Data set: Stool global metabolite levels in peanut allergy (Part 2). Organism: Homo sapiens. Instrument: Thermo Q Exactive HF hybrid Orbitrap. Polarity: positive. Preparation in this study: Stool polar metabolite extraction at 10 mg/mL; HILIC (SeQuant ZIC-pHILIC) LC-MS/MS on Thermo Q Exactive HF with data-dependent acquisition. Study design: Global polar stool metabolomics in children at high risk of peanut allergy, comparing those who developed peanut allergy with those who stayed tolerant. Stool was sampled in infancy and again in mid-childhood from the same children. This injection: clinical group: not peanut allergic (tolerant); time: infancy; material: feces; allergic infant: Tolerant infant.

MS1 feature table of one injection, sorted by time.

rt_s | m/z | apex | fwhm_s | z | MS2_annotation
10 | 83.061 | 2.0e6 | 11 | - |
15 | 100.076 | 9.9e5 | 23 | 1 |
16 | 114.092 | 2.1e6 | 155 | - |
68 | 144.982 | 1.5e6 | 157 | 1 |
140 | 128.954 | 2.5e6 | 151 | - |
155 | 135.102 | 1.2e6 | 151 | - |
156 | 80.050 | 3.9e6 | 174 | - |
160 | 212.095 | 4.2e6 | 151 | 1 |
168 | 371.316 | 2.4e6 | 11 | 1 |
170 | 388.343 | 2.2e6 | 10 | 1 |
171 | 174.128 | 3.2e6 | 14 | 1 |
171 | 316.285 | 2.9e6 | 10 | 1 | C18H38NO3+
171 | 299.258 | 1.8e6 | 10 | 1 |
173 | 279.232 | 6.4e6 | 12 | 1 | C18H31O2+
173 | 314.269 | 3.2e6 | 10 | 1 |
173 | 297.243 | 2.7e6 | 12 | 1 | C18H33O3+
173 | 295.227 | 1.5e6 | 12 | 1 |
175 | 259.191 | 2.8e6 | 10 | 1 | C14H27O4+
175 | 365.207 | 2.7e6 | 13 | 1 | C19H29N2O5+
177 | 330.264 | 8.9e5 | 17 | 1 |
177 | 272.201 | 8.9e5 | 13 | 1 |
178 | 223.097 | 1.1e7 | 14 | 1 |
178 | 404.207 | 1.0e7 | 14 | 1 | C22H30NO6+
178 | 177.055 | 4.5e6 | 11 | 1 |
178 | 387.181 | 1.6e6 | 17 | 1 | C22H27O6+
178 | 149.024 | 1.5e6 | 14 | - |
180 | 315.253 | 1.5e6 | 14 | 1 | C18H35O4+
180 | 332.280 | 1.4e6 | 14 | 1 | C18H38NO4+
182 | 621.393 | 2.7e6 | 20 | 2 |
182 | 643.407 | 2.1e6 | 20 | 2 |
182 | 665.419 | 1.9e6 | 18 | 2 |
182 | 687.434 | 1.7e6 | 22 | 2 |
182 | 288.105 | 1.6e6 | 14 | 1 |
182 | 232.170 | 1.5e6 | 14 | 1 |
182 | 731.459 | 1.4e6 | 20 | 2 |
182 | 523.000 | 1.4e6 | 22 | 3 |
182 | 709.446 | 1.3e6 | 23 | 2 |
182 | 753.472 | 1.2e6 | 20 | 2 |
184 | 300.160 | 1.3e7 | 14 | 1 | C18H22NO3+
184 | 478.975 | 2.0e6 | 22 | 3 |
